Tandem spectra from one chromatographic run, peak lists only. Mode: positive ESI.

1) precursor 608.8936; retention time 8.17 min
89.060 9
133.086 6
283.263 100
284.266 24
311.295 7
606.698 5
607.027 7

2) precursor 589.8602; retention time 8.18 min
133.086 5
283.264 90
284.267 21
285.271 4
589.860 100

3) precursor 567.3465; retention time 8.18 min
283.264 58
284.267 11
567.344 100

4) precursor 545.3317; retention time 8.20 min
283.264 70
284.267 17
545.331 100

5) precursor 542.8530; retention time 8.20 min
89.060 5
133.086 7
283.264 100
284.267 20

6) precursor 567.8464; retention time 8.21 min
99.045 4
133.086 7
283.264 100
284.267 19
567.848 62

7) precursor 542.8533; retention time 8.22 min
89.060 5
133.085 7
283.264 100
284.267 18

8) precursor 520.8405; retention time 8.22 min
184.073 5
283.264 100
284.267 23

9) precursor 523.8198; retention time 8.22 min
283.264 100
284.266 24
523.820 95

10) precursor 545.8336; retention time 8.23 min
89.059 4
133.088 5
283.264 100
284.267 23
545.833 48

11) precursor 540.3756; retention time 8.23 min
89.059 6
133.086 8
283.264 100
284.267 16
497.276 6

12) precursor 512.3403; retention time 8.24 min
126.037 100
127.040 7
144.047 10
199.170 5
314.178 7
324.201 5
342.210 12
494.330 8

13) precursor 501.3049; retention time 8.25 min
283.264 58
284.268 9
501.304 100

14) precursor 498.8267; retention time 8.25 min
184.073 9
283.264 100
284.265 17
497.278 5

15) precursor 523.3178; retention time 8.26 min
89.060 4
133.086 6
184.073 8
283.264 100
284.267 25
523.320 16

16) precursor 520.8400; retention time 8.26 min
89.061 4
133.086 5
184.073 9
283.264 100
284.267 20

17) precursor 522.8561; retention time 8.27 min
89.060 6
133.086 7
184.075 5
283.264 100
284.267 18

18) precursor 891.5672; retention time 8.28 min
133.086 1
283.264 10
284.267 8
285.271 1
311.295 1
887.614 1
888.615 1
891.567 100

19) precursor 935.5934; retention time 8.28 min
133.086 4
177.113 3
283.264 38
284.268 11
285.270 2
935.594 100

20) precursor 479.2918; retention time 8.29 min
89.060 9
133.087 10
283.265 100
284.267 29
365.103 7
479.289 18

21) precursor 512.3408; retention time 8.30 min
126.037 100
127.040 8
128.033 4
153.128 4
296.168 44
297.171 9
324.200 38
325.203 9

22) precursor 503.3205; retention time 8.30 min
283.264 76
284.268 21
503.321 100

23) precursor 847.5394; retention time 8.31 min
133.086 1
283.264 7
284.267 6
285.270 1
311.295 2
847.539 100

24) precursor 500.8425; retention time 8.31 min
283.263 100
284.267 18

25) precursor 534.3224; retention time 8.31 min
126.038 6
211.130 12
212.134 1
239.162 7
240.165 1
283.263 1
318.152 2
324.196 1
346.181 2
347.186 1
503.317 1
503.830 1
534.323 100

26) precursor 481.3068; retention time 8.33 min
133.089 4
203.052 3
283.263 48
284.268 18
365.110 10
478.298 4
481.308 100

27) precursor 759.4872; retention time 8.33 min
133.085 1
184.072 1
283.265 2
284.268 2
285.268 1
311.295 3
312.299 1
759.487 100

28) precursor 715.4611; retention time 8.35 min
283.263 2
284.265 1
285.272 1
311.296 3
312.300 1
715.461 100

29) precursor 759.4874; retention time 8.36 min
89.059 1
133.085 1
184.074 3
283.264 6
284.267 2
285.271 1
311.295 6
312.298 2
759.486 100

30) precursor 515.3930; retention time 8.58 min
80.948 5
82.945 5
126.037 3
184.073 12
395.283 4
515.394 100

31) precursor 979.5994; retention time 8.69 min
262.226 2
335.259 2
336.261 2
337.274 3
338.275 2
365.108 1
381.303 1
598.488 1
615.509 1
616.498 4
617.511 1
683.361 2
684.373 1
699.359 1
817.542 1
979.597 100

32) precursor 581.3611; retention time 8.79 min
311.295 38
312.299 10
581.360 100

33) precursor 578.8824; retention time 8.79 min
133.086 4
311.295 100
312.298 22

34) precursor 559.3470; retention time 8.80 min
89.060 2
99.044 2
311.295 44
312.298 11
559.348 100

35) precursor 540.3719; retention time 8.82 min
126.037 100
127.040 7
144.048 10
163.149 5
199.169 9
311.295 5
324.200 15
342.210 22
343.213 4
522.362 11
523.366 5
537.334 18
537.836 12
538.337 7
540.373 6

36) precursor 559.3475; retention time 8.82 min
89.063 5
205.067 5
239.164 6
311.296 66
312.300 18
365.104 5
557.405 20
559.347 100

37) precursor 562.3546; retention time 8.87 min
126.037 4
239.163 19
240.166 2
311.296 3
312.296 1
346.182 6
347.186 1
559.346 2
559.853 1
560.363 1
562.354 100

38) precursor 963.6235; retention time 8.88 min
133.085 1
311.294 18
312.299 8
313.301 2
356.326 1
365.106 3
562.347 2
563.360 1
959.667 1
960.685 1
961.635 1
963.624 100

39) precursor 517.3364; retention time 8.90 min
89.062 2
95.085 2
177.115 2
184.075 6
311.295 37
312.299 9
401.227 2
479.272 2
515.317 2
517.336 100

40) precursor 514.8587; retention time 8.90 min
311.295 100
312.300 17

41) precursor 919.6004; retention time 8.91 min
89.060 1
133.087 2
177.114 1
311.295 17
312.299 8
313.304 1
365.113 2
899.631 1
915.657 1
916.600 1
917.602 1
917.733 2
919.597 100

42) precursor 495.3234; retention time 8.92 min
95.087 3
104.105 6
184.072 17
311.297 34
312.297 13
365.104 5
493.310 3
493.557 3
495.324 100

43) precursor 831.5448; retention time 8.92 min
184.073 1
311.295 3
312.299 3
313.301 1
831.545 100

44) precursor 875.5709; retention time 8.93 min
133.086 8
177.111 5
311.295 76
312.298 19
873.555 3
875.570 100

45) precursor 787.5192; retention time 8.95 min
184.074 18
185.078 1
311.294 2
312.297 2
313.302 1
787.519 100

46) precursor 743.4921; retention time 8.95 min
184.075 2
195.003 1
311.297 1
312.300 2
313.307 1
365.107 1
551.505 1
743.492 100

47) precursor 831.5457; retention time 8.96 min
89.060 5
133.086 9
177.113 5
311.295 100
312.300 21
831.547 12

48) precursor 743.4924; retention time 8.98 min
184.071 2
195.002 1
306.274 1
307.287 1
311.290 2
312.299 2
551.501 1
743.493 100

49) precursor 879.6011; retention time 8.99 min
89.061 1
133.085 1
184.073 1
205.070 1
311.295 7
312.298 8
313.298 1
365.106 3
875.573 11
876.578 22
877.575 11
879.603 100

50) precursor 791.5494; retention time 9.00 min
133.087 1
184.074 6
311.295 6
312.298 6
313.303 2
788.529 1
791.550 100

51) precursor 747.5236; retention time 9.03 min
184.075 1
195.005 1
311.295 4
312.299 5
313.301 2
577.520 1
744.494 1
745.501 1
747.523 100

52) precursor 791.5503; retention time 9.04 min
184.074 74
185.077 6
311.297 5
312.298 6
365.107 4
605.548 3
787.514 10
788.524 35
789.528 15
791.549 100

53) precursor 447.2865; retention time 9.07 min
188.046 15
189.054 5
447.288 100

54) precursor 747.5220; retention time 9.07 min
184.073 27
195.004 19
312.298 5
313.280 5
340.277 7
365.106 12
551.498 5
577.519 21
578.521 5
603.538 8
664.033 5
743.494 11
744.495 78
745.495 30
747.525 100

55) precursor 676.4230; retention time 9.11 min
126.037 3
211.132 6
318.144 1
351.286 2
381.261 28
382.265 8
488.280 17
489.285 6
490.282 1
676.422 100

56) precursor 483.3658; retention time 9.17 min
185.043 1
203.055 3
205.072 1
365.104 6
366.112 1
367.116 1
480.442 1
480.550 11
481.551 3
483.367 100

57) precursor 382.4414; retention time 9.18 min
85.101 3
186.221 3
382.440 100

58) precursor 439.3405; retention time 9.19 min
184.073 5
437.326 25
439.339 100

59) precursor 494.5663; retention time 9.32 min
158.155 16
184.075 7
203.054 3
242.286 3
365.106 5
494.566 100

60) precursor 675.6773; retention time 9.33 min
97.101 4
128.107 4
135.117 4
149.133 5
184.073 100
185.076 7
303.305 11
321.315 21
322.320 6
338.343 89
339.345 20

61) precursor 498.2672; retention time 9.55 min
123.119 6
174.991 6
184.074 16
189.004 10
190.998 6
225.045 6
438.333 5
494.569 11
495.570 100
496.344 8
496.575 21

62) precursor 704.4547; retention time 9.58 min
124.998 1
126.036 1
127.041 1
184.074 17
211.129 6
239.163 2
296.174 1
365.106 4
381.262 8
382.263 2
409.293 17
410.297 4
411.295 1
488.279 7
489.278 1
516.312 7
517.317 4
704.454 100

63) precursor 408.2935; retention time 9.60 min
126.037 100
127.040 7
408.294 58

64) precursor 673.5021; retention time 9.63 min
184.074 16
185.078 1
337.235 6
337.273 1
338.238 2
365.101 1
393.262 4
394.265 1
671.486 4
673.502 100

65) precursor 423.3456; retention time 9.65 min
165.090 6
185.042 20
203.053 31
204.056 5
365.104 67
366.112 10
423.344 100

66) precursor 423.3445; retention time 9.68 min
165.092 3
185.044 2
203.053 10
204.060 3
365.105 22
366.114 4
421.229 2
423.345 100

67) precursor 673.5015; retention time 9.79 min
184.074 33
335.218 15
365.112 6
391.246 6
671.487 32
673.502 100

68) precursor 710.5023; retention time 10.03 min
126.037 95
127.040 6
128.034 4
153.127 4
163.149 7
181.158 8
199.170 6
296.168 52
297.171 10
324.199 100
325.204 18
326.199 5
494.330 10
710.502 14

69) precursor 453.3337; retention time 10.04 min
187.038 15
188.040 9
453.334 100

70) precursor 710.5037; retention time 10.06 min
126.037 100
127.041 9
128.033 5
153.128 5
163.148 5
181.159 6
199.170 5
296.168 41
297.172 8
324.200 92
325.203 20
326.199 5
494.330 5
710.502 10

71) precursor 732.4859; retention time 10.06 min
126.036 3
164.009 3
184.072 4
239.160 3
409.294 17
410.300 7
437.325 7
516.314 8
544.345 7
545.346 4
729.504 3
730.443 3
732.484 100

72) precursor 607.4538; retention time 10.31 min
283.152 29
284.154 5
323.181 8
325.310 21
326.312 7
365.109 5
603.924 4
604.443 3
605.419 6
607.454 100

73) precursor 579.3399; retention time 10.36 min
80.948 52
82.945 16
127.112 9
327.252 16
349.236 8
355.287 16
377.267 18
521.380 100
522.388 31
577.444 4

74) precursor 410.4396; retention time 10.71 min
83.088 6
97.064 5
109.065 6
186.184 5
200.203 4
242.248 4
410.436 100

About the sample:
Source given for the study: food metagenome
Instrument: maXis
Preparation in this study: Foods extracted in ethanol; C18 reversed-phase UHPLC on a Bruker maXis Impact, positive polarity LC-MS/MS.
Method: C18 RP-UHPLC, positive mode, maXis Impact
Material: food
Dose: 1x dilution
Extract: ethanol
Data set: FOOD Project - Plate 1
Accession: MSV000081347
